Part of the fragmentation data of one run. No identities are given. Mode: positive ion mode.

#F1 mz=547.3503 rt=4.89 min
545.3506[10000]
545.2885[7636]
544.3378[6390]
89.0581[4616]
395.1393[3670]
387.2379[3610]
545.2383[3432]
177.1102[2605]
215.1323[2368]
403.3686[2368]
133.0831[2248]
236.0970[2248]
527.3414[2248]
135.0516[2191]
173.1228[2191]
129.0564[2131]
327.1624[2131]
203.1425[2072]
231.1393[2072]
399.2418[2072]
297.0226[2012]
239.1627[1953]

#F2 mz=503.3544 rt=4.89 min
503.3541[10000]
501.3148[1569]
500.2908[983]
215.1332[880]
225.1196[821]
183.1025[748]
205.0475[630]
501.3658[616]
93.0687[587]
99.0442[572]
487.3398[572]
390.6612[557]
323.2689[543]
455.1791[528]
227.0451[513]
378.1806[499]
397.1612[499]
500.3246[499]
249.0803[484]
211.1355[469]
311.6943[469]
323.2018[469]

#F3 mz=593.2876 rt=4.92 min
591.4055[10000]
575.2869[3801]
576.2808[2505]
590.3456[2188]
215.1308[2081]
199.1337[935]
577.2866[890]
590.3912[890]
145.0622[829]
584.8364[814]
293.2119[800]
534.3070[769]
304.1814[724]
323.2602[724]
349.2047[724]
187.1148[709]
401.1922[694]
561.3967[694]
261.1268[679]
276.1508[649]
565.3662[649]
143.1055[634]

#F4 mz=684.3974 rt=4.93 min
684.3954[10000]
215.1288[5278]
89.0601[2915]
681.3940[2595]
605.8475[2216]
321.2466[2041]
682.3754[2012]
251.1660[1866]
201.1146[1837]
681.9020[1691]
169.1235[1632]
680.9081[1632]
183.0796[1575]
373.2062[1575]
239.1623[1487]
681.3522[1487]
648.3614[1428]
123.1151[1342]
335.2267[1342]
133.0814[1312]
323.1031[1312]
682.3215[1312]

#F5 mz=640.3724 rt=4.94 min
640.3754[10000]
637.3519[3972]
199.1321[2871]
638.3635[2465]
638.3341[2440]
215.1245[1986]
107.0476[1794]
335.2208[1794]
239.1658[1650]
133.0842[1459]
629.8723[1411]
81.0677[1339]
636.4351[1316]
149.0994[1268]
95.0858[1220]
637.8591[1220]
121.0619[1148]
125.0986[1124]
337.1064[1124]
619.3943[1100]
109.0980[1077]
607.3123[1077]

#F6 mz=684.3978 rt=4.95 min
684.3899[10000]
215.1279[2563]
682.3691[2563]
681.3556[1617]
337.2365[1428]
681.4648[1387]
323.2660[1177]
541.3015[1177]
199.1356[1155]
269.1436[1155]
681.8989[1155]
243.1106[1135]
623.3420[1071]
663.3784[1050]
681.8527[1050]
335.2183[1030]
682.8443[1030]
531.2811[1008]
101.0563[945]
347.1790[945]
676.8861[903]
682.4515[903]

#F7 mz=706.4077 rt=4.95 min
706.4066[10000]
703.4234[5513]
199.1374[2410]
703.3681[2355]
215.1299[1967]
703.9125[1967]
704.4364[1967]
239.1631[1855]
704.8822[1829]
321.2431[1689]
704.4113[1689]
704.8412[1578]
195.1374[1552]
351.1866[1495]
677.8907[1469]
89.0579[1440]
257.1436[1440]
704.3581[1440]
704.2811[1385]
147.1145[1357]
177.1103[1357]
187.1338[1302]

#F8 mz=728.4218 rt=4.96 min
728.4200[10000]
215.1249[3162]
725.9272[2905]
726.4796[2390]
725.8790[2096]
133.0858[2059]
725.3923[2059]
726.4296[2021]
668.3906[1948]
327.2012[1838]
199.1347[1802]
702.3940[1765]
725.3362[1765]
724.8830[1654]
89.0647[1617]
135.0806[1617]
726.3940[1581]
251.0734[1544]
347.2223[1544]
407.1694[1508]
707.1442[1508]
725.5021[1508]

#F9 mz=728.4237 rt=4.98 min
728.4211[10000]
725.4190[3665]
215.1244[3574]
724.4948[2642]
725.3718[2343]
437.2000[1682]
725.9423[1682]
241.0789[1532]
726.4077[1471]
125.0956[1382]
259.1535[1382]
199.1386[1292]
636.3592[1292]
726.4536[1292]
166.0760[1261]
223.1408[1231]
347.1447[1231]
726.4957[1201]
149.0970[1171]
419.2358[1171]
361.1971[1141]
486.3369[1141]

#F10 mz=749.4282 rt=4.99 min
437.1930[10000]
438.1974[2260]
749.4285[838]
747.4547[693]
439.2028[602]
747.3988[421]
333.2052[331]

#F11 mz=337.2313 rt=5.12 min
337.2357[10000]
335.2216[5781]
317.2140[826]
127.0763[511]
136.9274[459]
227.0755[459]
261.1478[419]
119.0882[406]
317.6574[406]
96.0870[393]
217.0517[393]
148.0801[380]
112.0458[354]
209.1065[354]
294.2383[354]
323.1608[354]
186.1453[341]
291.1963[341]
335.2946[328]
189.1021[315]
221.1601[315]
281.1335[315]

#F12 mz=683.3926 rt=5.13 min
680.4619[10000]
683.4012[6172]
679.4666[3892]
681.4691[3354]
680.4127[2817]
199.1310[2659]
681.2910[2120]
367.2137[1930]
215.1294[1836]
335.2208[1772]
337.2316[1646]
347.2006[1550]
679.8665[1487]
679.9104[1425]
255.1600[1393]
287.1755[1393]
275.2062[1329]
669.3983[1329]
255.1076[1266]
371.2237[1234]
373.1649[1234]
375.2627[1234]

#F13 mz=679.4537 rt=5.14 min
679.4562[10000]
676.3924[3630]
677.3878[2585]
677.4385[2295]
199.1262[1918]
215.1222[1165]
661.4075[1165]
245.1398[1147]
368.2202[1130]
677.8838[942]
111.0773[925]
195.1173[925]
676.9056[925]
677.9144[873]
197.1169[805]
247.0802[805]
360.1754[805]
83.0875[770]
493.2753[770]
222.1379[753]
676.8625[753]
371.1950[736]

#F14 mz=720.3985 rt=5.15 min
720.3886[10000]
718.4171[2957]
717.4208[2896]
717.3968[2744]
121.0999[2347]
718.4731[2256]
649.3776[1951]
717.8875[1860]
215.1133[1830]
385.1834[1799]
718.8600[1738]
215.1347[1708]
133.0638[1464]
669.3760[1403]
184.0698[1372]
403.1829[1372]
97.1083[1342]
571.0005[1342]
135.1135[1311]
701.3929[1281]
349.1903[1250]
205.1371[1219]

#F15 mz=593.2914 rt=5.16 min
575.2772[10000]
593.2903[6260]
576.2793[4802]
590.3466[3508]
591.4048[2114]
591.3745[1985]
591.3499[1689]
590.8462[1653]
239.0734[1477]
591.2914[1477]
225.0863[1163]
279.1392[1016]
577.2892[1006]
311.1190[997]
211.0741[979]
590.4088[960]
312.1272[933]
249.0925[859]
223.0747[840]
212.0787[803]
557.2676[702]
399.1797[646]

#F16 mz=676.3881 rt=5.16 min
674.3652[10000]
133.0849[5476]
673.3886[5476]
215.1278[5285]
673.8733[5236]
674.8702[4809]
335.2197[4190]
199.1273[3143]
183.1389[2905]
353.1962[2856]
639.4350[2762]
321.2431[2618]
151.0750[2429]
336.2274[2380]
347.1406[2380]
432.2499[2380]
333.2118[2238]
363.2145[2238]
673.3184[2238]
227.1303[2142]
639.3721[2142]
674.4936[2047]

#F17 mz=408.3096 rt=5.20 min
408.3084[10000]
253.1996[1442]
135.0752[1382]
268.1522[1351]
376.7336[1201]
116.0758[1171]
101.0964[1021]
198.2008[961]
327.2861[961]
405.1711[961]
367.2089[901]
389.2029[901]
109.0993[871]
167.0983[871]
179.0647[841]
229.1606[841]
233.0966[841]
173.0507[781]
320.0876[781]
359.2336[781]
261.0669[751]
106.0875[721]

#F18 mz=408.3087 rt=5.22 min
408.3117[10000]
86.1004[1078]
183.1322[1003]
191.1107[827]
211.0702[827]
263.0313[827]
179.1053[702]
202.0943[702]
284.1258[702]
303.2381[702]
337.1419[702]
268.2169[677]
392.2115[677]
282.1093[652]
406.2151[652]
239.0860[627]
336.1295[627]
127.1097[602]
307.1056[602]
347.1299[602]
100.1086[576]
195.0795[576]

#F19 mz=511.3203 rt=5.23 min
511.3252[10000]
509.3099[1860]
508.2901[809]
357.1809[521]
135.0770[476]
89.0617[454]
369.1920[388]
452.3006[377]
469.7771[377]
133.0898[354]
151.1121[354]
470.9323[354]
479.3300[354]
217.0783[343]
273.1031[343]
99.0448[332]
265.0811[332]
197.1142[321]
295.1967[321]
138.1362[310]
321.2401[310]
335.2128[310]

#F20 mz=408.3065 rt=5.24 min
408.3101[10000]
229.0782[1338]
275.0382[1274]
95.0838[1179]
267.1982[1146]
201.1674[1083]
341.1808[1051]
364.2102[1051]
373.2152[1051]
245.0649[923]
123.1172[892]
173.1377[892]
247.0879[892]
347.1051[892]
352.2275[892]
406.2665[892]
391.2534[860]
148.0970[828]
257.1832[828]
329.1147[828]
99.0452[796]
133.1025[796]

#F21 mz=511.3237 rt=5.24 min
511.3199[10000]
509.3134[3120]
323.2560[1305]
353.2030[870]
269.0792[813]
251.1768[775]
401.2224[718]
263.0978[681]
295.0927[681]
508.2889[681]
508.9154[643]
187.1113[624]
152.1556[605]
205.0111[605]
213.1326[586]
277.0543[586]
385.1935[586]
128.1020[567]
139.0717[567]
199.1440[567]
137.1283[529]
183.1159[510]

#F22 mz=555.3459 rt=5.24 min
555.3501[10000]
553.3209[1483]
552.3329[1355]
133.0865[782]
199.1262[782]
147.0981[561]
234.1630[514]
366.0771[502]
518.3772[479]
515.2651[467]
553.7804[467]
215.1353[444]
553.3780[432]
323.2577[421]
434.2625[409]
342.2303[397]
185.0850[385]
241.1268[385]
275.1272[385]
315.1814[385]
279.1582[374]
305.1974[374]

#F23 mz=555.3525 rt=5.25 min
555.3507[10000]
553.3337[2032]
552.3228[1263]
199.1329[1208]
215.1255[1195]
89.0608[1085]
553.8400[811]
388.2054[728]
353.2125[659]
552.2513[659]
430.2255[646]
498.3241[618]
317.1672[577]
305.1752[549]
537.3578[549]
257.0742[494]
173.1340[481]
161.0780[467]
538.4252[467]
413.2292[453]
447.2188[453]
273.1845[439]

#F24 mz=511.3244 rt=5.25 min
511.3225[10000]
509.2979[2229]
508.2974[894]
145.1278[806]
151.1123[733]
109.1019[660]
408.2150[616]
201.1662[557]
233.0747[499]
341.0739[499]
323.2621[469]
387.2599[469]
451.7820[469]
144.0619[454]
226.0807[454]
140.1009[440]
267.1195[440]
367.2030[440]
488.8229[440]
229.1108[425]
299.1852[425]
352.2000[425]

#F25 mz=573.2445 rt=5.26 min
571.3451[10000]
573.2473[8311]
570.3524[2842]
553.3395[1796]
571.2803[1743]
570.8288[1582]
201.1166[1448]
319.1840[1340]
281.1231[1207]
571.4197[1207]
133.1022[1180]
325.2866[1180]
571.2266[1126]
92.0728[1099]
193.0801[1099]
399.3112[1072]
504.2798[1072]
171.0987[1046]
131.0438[992]
207.0510[992]
199.1348[965]
113.0210[911]

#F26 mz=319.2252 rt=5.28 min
319.2242[10000]
271.2044[1095]
317.2121[1041]
301.2229[814]
81.0684[801]
253.1934[707]
245.2364[694]
299.2427[668]
134.9965[601]
255.2135[494]
83.0266[467]
308.1598[467]
317.1598[467]
266.0585[454]
191.1483[441]
226.1861[441]
83.0842[427]
171.0823[427]
133.1001[400]
288.2789[400]
151.1464[387]
192.1496[374]

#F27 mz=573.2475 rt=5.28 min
573.2455[10000]
571.3428[3960]
570.3474[3130]
570.8520[2142]
553.3367[974]
320.1292[766]
487.2633[714]
125.0991[688]
571.2303[688]
81.0676[675]
401.2159[623]
293.2108[610]
371.2501[598]
564.3057[584]
279.1667[558]
253.1494[507]
199.1464[493]
553.2656[493]
471.2687[468]
513.3179[468]
194.0837[454]
432.2348[454]

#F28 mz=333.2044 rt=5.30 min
333.2060[10000]
331.1821[1490]
199.1128[1031]
242.1503[1003]
99.1112[888]
245.2339[859]
299.2035[859]
154.9452[831]
290.1628[831]
315.1036[802]
113.1204[774]
150.0583[774]
193.0058[774]
283.1743[774]
315.2537[745]
281.1868[688]
288.1858[688]
175.1093[659]
249.1840[659]
166.9853[630]
181.1234[602]
209.8510[602]

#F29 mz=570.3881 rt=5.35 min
567.3266[10000]
133.0854[7365]
568.3392[5816]
568.8310[4886]
567.3747[4654]
567.8339[4187]
123.0780[3413]
293.2116[3333]
275.2061[3178]
511.3130[3102]
169.1211[2946]
229.1459[2946]
313.1751[2946]
102.0685[2870]
323.2501[2870]
177.1133[2792]
443.3077[2792]
187.1038[2714]
427.1985[2714]
565.3837[2714]
421.1968[2636]
512.1228[2636]

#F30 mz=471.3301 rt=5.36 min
471.3300[10000]
469.3102[3901]
405.1604[2341]
428.1819[2069]
369.1440[1488]
469.2406[1216]
423.1690[1089]
435.3326[944]
155.1417[889]
125.0991[871]
387.1536[835]
453.3415[798]
453.3036[781]
319.2364[762]
276.1750[708]
317.2073[708]
97.0675[690]
216.1201[690]
277.0255[671]
393.2827[671]
249.0366[653]
455.3257[635]

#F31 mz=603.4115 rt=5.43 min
603.4062[10000]
601.3780[4653]
600.3474[1803]
169.1221[1531]
425.3333[1237]
199.1328[1111]
177.1085[1048]
125.0955[944]
133.0843[922]
215.1189[901]
233.1087[901]
331.1546[901]
269.2033[818]
559.7400[776]
591.2994[755]
161.1222[734]
417.1964[734]
123.0829[713]
460.2694[713]
125.0633[692]
213.1509[692]
278.1755[692]

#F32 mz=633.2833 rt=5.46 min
633.2820[10000]
631.3398[4417]
631.2579[2152]
215.1293[1818]
630.3853[1781]
631.3901[1614]
337.2373[1206]
200.1400[1021]
133.0877[928]
199.1346[909]
317.1881[909]
616.7865[909]
107.0839[872]
321.2108[872]
559.3244[872]
117.0905[760]
615.3539[760]
277.1779[705]
333.2020[705]
93.0717[687]
143.0651[687]
213.1252[687]

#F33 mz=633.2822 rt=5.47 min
633.2798[10000]
631.3834[2754]
320.1405[1226]
631.2990[734]
630.3483[653]
215.1474[633]
159.1191[522]
293.2085[482]
170.1165[432]
491.1581[432]
398.2159[402]
622.0372[402]
177.1072[382]
630.4702[382]
243.1186[372]
323.2247[372]
574.4777[372]
577.2817[372]
631.2572[372]
616.2865[362]
247.0692[342]
320.2181[342]

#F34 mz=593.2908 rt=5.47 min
575.2802[10000]
576.2849[4783]
591.3883[4658]
591.3615[4514]
593.2884[2690]
187.1096[2070]
557.2548[1967]
410.3330[1925]
277.1185[1553]
590.4008[1532]
107.0463[1470]
279.1382[1449]
239.0683[1242]
577.2795[1180]
249.0910[1097]
573.2716[1056]
223.0773[1035]
89.0613[1014]
189.1118[994]
399.1617[994]
479.2772[911]
397.1865[891]

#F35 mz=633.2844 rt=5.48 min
633.2827[10000]
320.1343[1516]
631.3640[743]
630.4107[591]
630.4606[591]
631.3036[553]
199.1346[429]
256.2451[429]
631.2594[429]
317.1566[400]
319.2232[400]
215.1345[372]
107.0503[353]
280.1946[343]
511.9439[343]
547.7620[343]
616.2786[343]
95.0764[334]
133.0775[334]
251.0902[334]
309.2016[334]
465.2710[334]

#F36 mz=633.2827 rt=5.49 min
633.2838[10000]
631.4046[1482]
320.1338[1088]
631.3578[1066]
630.3845[766]
215.1302[511]
315.1950[433]
630.8352[388]
630.2617[361]
131.0867[311]
631.2612[294]
321.2057[283]
87.0442[277]
199.1371[277]
317.2101[272]
519.9996[272]
601.3706[266]
177.1042[255]
190.1093[255]
453.2569[250]
610.9241[244]
247.0714[239]

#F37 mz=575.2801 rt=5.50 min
575.2747[10000]
573.3570[7427]
187.1084[3215]
573.2646[2766]
559.2885[2476]
572.6442[1897]
133.0869[1865]
317.1167[1832]
249.0868[1801]
91.0535[1736]
161.0602[1639]
188.1127[1608]
572.2900[1608]
224.0817[1543]
305.1486[1543]
131.0712[1479]
357.1421[1383]
385.2717[1350]
306.1503[1287]
297.1489[1254]
573.7424[1254]
236.0779[1222]

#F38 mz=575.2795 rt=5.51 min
575.2812[10000]
573.3540[5552]
133.0975[2345]
557.2740[1965]
277.1225[1862]
573.2670[1862]
572.3021[1793]
498.3070[1689]
251.1047[1621]
559.2803[1586]
305.2361[1517]
409.2647[1517]
261.1278[1448]
265.1124[1414]
191.0853[1379]
286.1912[1345]
225.0865[1310]
187.1103[1276]
129.0665[1207]
176.0621[1207]
245.1567[1207]
258.1182[1207]

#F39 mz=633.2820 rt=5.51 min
633.2788[10000]
631.3757[2419]
320.1367[1930]
630.3769[1735]
631.2724[1287]
481.2013[923]
475.2466[741]
631.1458[741]
631.3228[741]
487.9792[629]
408.3486[587]
133.0793[573]
227.1303[532]
629.4261[504]
307.2315[490]
354.2511[475]
630.4250[475]
631.5621[475]
101.0590[461]
227.0630[461]
304.1035[461]
458.7708[461]

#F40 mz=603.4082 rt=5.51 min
603.4085[10000]
601.3912[4136]
600.3882[1168]
601.3038[947]
425.3462[758]
215.1364[579]
89.0569[526]
293.2041[516]
388.7171[474]
327.2699[453]
233.0775[432]
123.1179[421]
133.0878[421]
177.1140[400]
329.1996[400]
357.2085[379]
199.1695[358]
228.1465[358]
291.1905[358]
329.1277[358]
412.6651[358]
135.0798[347]

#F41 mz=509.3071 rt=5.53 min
509.3080[10000]
507.3060[1099]
270.1011[704]
491.3216[676]
166.0854[479]
185.1185[479]
464.7328[479]
384.2477[465]
506.3470[451]
440.1590[437]
349.2705[423]
265.1603[394]
404.1217[394]
443.3073[394]
79.0552[380]
123.0776[380]
133.0861[380]
171.1201[380]
199.0262[380]
455.3023[380]
507.2347[380]
153.1279[366]

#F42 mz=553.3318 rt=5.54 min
553.3338[10000]
551.3152[1124]
161.0959[689]
119.0868[593]
187.1094[556]
551.1862[508]
217.1527[484]
401.1967[411]
451.1070[411]
372.2262[399]
405.2296[399]
535.3272[399]
125.1038[387]
368.2241[387]
369.1645[387]
550.9797[387]
279.1430[375]
283.1478[375]
461.2491[375]
505.7250[375]
149.1017[363]
229.0729[363]

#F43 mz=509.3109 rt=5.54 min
509.3086[10000]
507.3312[1021]
507.2852[904]
428.3339[699]
227.1517[671]
189.1248[627]
371.1977[583]
194.0905[569]
351.6516[554]
485.4728[554]
300.1329[510]
304.2390[510]
371.2291[510]
325.1713[496]
171.0813[481]
305.2468[481]
323.1902[467]
475.2889[467]
304.1984[452]
299.1910[437]
324.1265[437]
427.1772[437]

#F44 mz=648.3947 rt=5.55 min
645.3981[10000]
646.4187[8867]
199.1336[5835]
259.1740[4582]
648.3869[4524]
489.2584[4404]
646.3528[3809]
646.8723[3452]
323.2497[3394]
339.2596[3274]
127.1106[3096]
133.0800[3096]
145.1034[2739]
83.0859[2620]
135.0844[2560]
233.0719[2500]
139.1108[2382]
483.2542[2382]
645.8636[2382]
406.2947[2322]
541.6196[2262]
89.0548[2202]

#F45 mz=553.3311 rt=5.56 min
553.3317[10000]
551.3241[1801]
551.3699[1487]
161.1313[1116]
190.0936[998]
265.1531[920]
305.2534[842]
543.3319[783]
371.1681[724]
171.1191[665]
361.2056[646]
249.1980[626]
156.0892[607]
510.2938[607]
200.9752[587]
325.2972[587]
519.3835[587]
97.0442[568]
203.1383[548]
191.0679[528]
343.1765[528]
345.1296[528]

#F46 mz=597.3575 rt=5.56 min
597.3619[10000]
595.3453[1864]
594.3578[1724]
107.0488[1223]
560.2835[1162]
577.3016[1162]
559.2791[1062]
121.1016[922]
81.0674[862]
89.0587[842]
277.1284[842]
339.2583[842]
266.1689[782]
594.3212[721]
141.1285[701]
265.1663[701]
384.2045[701]
435.3174[701]
117.0543[681]
185.0144[681]
237.1567[662]
287.1344[662]

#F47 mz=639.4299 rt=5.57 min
637.3792[10000]
639.4273[7749]
636.8729[7583]
636.3878[6250]
331.1870[6084]
89.0658[5669]
637.4343[5332]
147.1209[5000]
619.3892[4917]
333.2012[4666]
133.0862[4500]
117.0727[4333]
201.1133[4167]
337.2349[3916]
333.7269[3750]
565.2955[3750]
323.2516[3584]
621.3994[3584]
637.8937[3584]
635.4423[3501]
319.2250[3416]
313.1671[3000]

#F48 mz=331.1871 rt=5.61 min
331.1898[10000]
289.1474[778]
167.1369[685]
293.2533[685]
167.1116[648]
135.1167[630]
219.1743[518]
183.0802[482]
157.1235[463]
195.0374[463]
320.6625[463]
172.0744[444]
215.1729[444]
189.0871[426]
217.1525[426]
251.1588[407]
161.0247[389]
261.1562[389]
112.9968[352]
147.1149[352]
107.0849[333]
310.1399[333]

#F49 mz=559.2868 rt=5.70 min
557.4553[10000]
557.3679[4346]
539.4457[1891]
521.4470[1691]
187.1112[1400]
559.2851[1364]
89.0583[1292]
279.2260[1273]
497.3347[1255]
133.0869[1182]
135.1124[1073]
307.2676[1055]
540.4363[1018]
321.2424[1000]
541.4714[1000]
222.1416[982]
245.0703[964]
149.1333[927]
117.0687[909]
263.2020[891]
557.2757[836]
473.3579[800]

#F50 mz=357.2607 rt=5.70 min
357.2627[10000]
355.3424[2595]
273.1767[1268]
163.0191[856]
327.1423[856]
97.1030[797]
185.0108[767]
303.2282[767]
301.0954[737]
325.2435[737]
313.2153[708]
326.1362[708]
297.0813[679]
202.9933[649]
141.1229[620]
196.1098[620]
293.0731[620]
159.0768[590]
315.0549[590]
224.1508[561]
263.0334[561]
313.1548[561]

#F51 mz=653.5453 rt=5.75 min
338.2668[10000]
339.2726[1825]
649.8965[1046]
650.4014[959]
307.2621[673]
335.2257[479]
109.0979[417]
651.3813[417]
298.2751[411]
650.4785[386]
316.2765[336]
317.1823[336]
133.0994[330]
159.1150[330]
341.2313[324]
651.4628[311]

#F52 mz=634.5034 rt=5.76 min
316.2846[10000]
338.2672[8145]
106.0850[2406]
317.2867[1454]
88.0749[1088]
631.4175[1063]
339.2649[1021]
319.2210[893]
631.3719[688]
128.0692[663]
89.0787[536]
632.8679[527]
189.1271[519]
632.3795[519]
339.3035[502]
255.2271[485]
89.0584[468]
119.0845[434]
87.0430[425]
596.4103[408]
133.0876[400]
379.2954[349]

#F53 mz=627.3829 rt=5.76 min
627.3857[10000]
624.0322[8668]
316.2835[7311]
624.3736[4299]
625.3734[4299]
624.8740[2692]
301.2170[2330]
308.2684[1946]
625.8644[1900]
315.1909[1606]
333.2057[1448]
307.2615[1426]
133.0844[1358]
316.2372[1358]
337.2392[1335]
319.2363[1244]
625.0328[1244]
255.2288[1222]
323.2297[1177]
335.1925[1177]
125.0948[1154]
88.0708[1131]

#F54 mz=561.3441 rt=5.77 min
561.3457[10000]
307.2656[1807]
558.8372[1536]
559.3829[1497]
559.8334[1497]
559.3282[1367]
153.0876[826]
558.3289[800]
161.1294[710]
81.0694[697]
111.0818[697]
123.1189[620]
524.3341[581]
552.0521[568]
558.4688[529]
251.0798[503]
549.3342[503]
132.0596[490]
149.1345[477]
558.3741[477]
119.0936[452]
293.2002[452]

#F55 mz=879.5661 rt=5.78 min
879.5643[10000]
877.5021[827]
876.5236[734]
875.5416[653]
781.5244[566]
875.9625[404]
877.4473[392]
316.2911[355]
537.3624[317]
215.1292[305]
763.5271[305]
177.1070[298]
876.4510[292]
876.6154[292]
708.3884[286]
877.1890[286]
307.2747[274]
99.0776[236]
769.7928[236]
308.2689[230]
307.2188[218]
623.3270[218]

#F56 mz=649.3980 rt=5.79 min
649.3956[10000]
647.3776[3147]
307.2647[2905]
646.4088[2607]
338.2679[1769]
647.4391[1489]
647.8723[1248]
119.0941[1155]
289.2183[1118]
646.8956[1118]
89.0581[1043]
171.1388[1006]
335.2149[969]
215.1311[894]
332.2231[894]
637.8854[894]
233.0684[856]
259.1570[856]
191.0932[801]
301.1784[801]
445.2889[801]
471.4173[801]

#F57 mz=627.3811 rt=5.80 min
627.3895[10000]
624.0314[9170]
625.3666[4312]
624.8711[1630]
307.2653[1613]
607.8819[1528]
625.8517[1460]
215.1252[1307]
246.9204[1240]
624.3692[1205]
625.0342[1188]
623.0331[1138]
119.0841[1019]
95.0833[917]
623.8442[900]
607.3849[883]
269.9296[866]
622.0316[866]
245.9343[832]
251.0800[798]
161.1328[730]
525.9498[730]

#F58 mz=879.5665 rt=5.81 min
879.5677[10000]
781.5204[1703]
877.5397[1395]
876.5009[876]
877.4940[876]
133.0845[754]
875.5305[551]
877.9688[535]
308.2661[487]
876.9990[454]
537.2830[414]
761.4557[389]
808.6036[389]
215.1313[373]
411.2540[333]
187.0726[324]
587.3873[324]
531.2917[316]
782.5101[316]
333.1763[300]
393.2757[300]
833.9865[300]

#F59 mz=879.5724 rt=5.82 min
879.5647[10000]
781.5245[1434]
877.5446[1225]
782.5327[1026]
877.5017[1006]
875.5284[777]
877.4537[618]
275.1945[478]
145.0754[468]
593.4371[448]
875.4630[428]
876.5562[428]
593.3197[408]
239.1387[369]
577.3134[369]
853.3683[359]
177.1409[349]
308.2674[349]
345.6925[349]
387.1877[349]
870.0683[339]
189.1054[329]

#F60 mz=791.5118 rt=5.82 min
791.5121[10000]
789.4879[2247]
693.4738[1572]
694.4796[1561]
789.3952[1277]
787.4675[981]
695.4742[548]
508.3480[538]
788.4859[506]
675.4637[453]
404.2285[422]
461.2855[422]
462.1952[411]
715.5240[411]
402.2561[401]
624.8703[380]
731.3962[380]
493.3200[369]
307.2582[359]
535.2712[359]
135.1142[348]
310.1657[348]

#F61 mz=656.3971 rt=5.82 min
656.3973[10000]
654.3898[5288]
561.3909[4360]
653.3990[3789]
177.1138[3215]
303.2112[3215]
125.0391[2996]
343.2306[2423]
283.1714[2335]
323.2459[2291]
513.2263[2158]
277.2188[2070]
302.1712[2026]
653.8597[2026]
259.1386[1982]
641.4538[1938]
89.0586[1851]
151.1127[1851]
653.3151[1807]
281.1261[1718]
521.3318[1718]
484.6541[1630]

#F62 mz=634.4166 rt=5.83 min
454.3515[10000]
472.3608[3772]
455.3558[3647]
154.0855[3337]
142.0869[1761]
631.3751[1654]
631.4062[1372]
617.4051[1214]
616.4106[1203]
473.3653[1146]
424.3463[802]
632.3842[740]
634.4155[582]
155.0892[418]
89.0563[378]
137.0591[350]
215.1232[350]
295.2260[333]
454.2891[333]
632.4412[333]
474.3751[327]
485.2692[327]

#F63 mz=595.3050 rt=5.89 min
577.2943[10000]
559.2861[7417]
279.1374[4924]
295.1328[3489]
560.2888[3167]
578.3013[3147]
383.1627[2233]
223.0738[1927]
401.1694[1094]
579.2994[1045]
593.3851[1020]
211.0739[995]
385.1786[858]
575.2827[852]
593.3293[771]
227.0666[746]
557.2652[728]
107.0476[665]
280.1447[665]
384.1726[653]
224.0818[616]
296.1379[572]
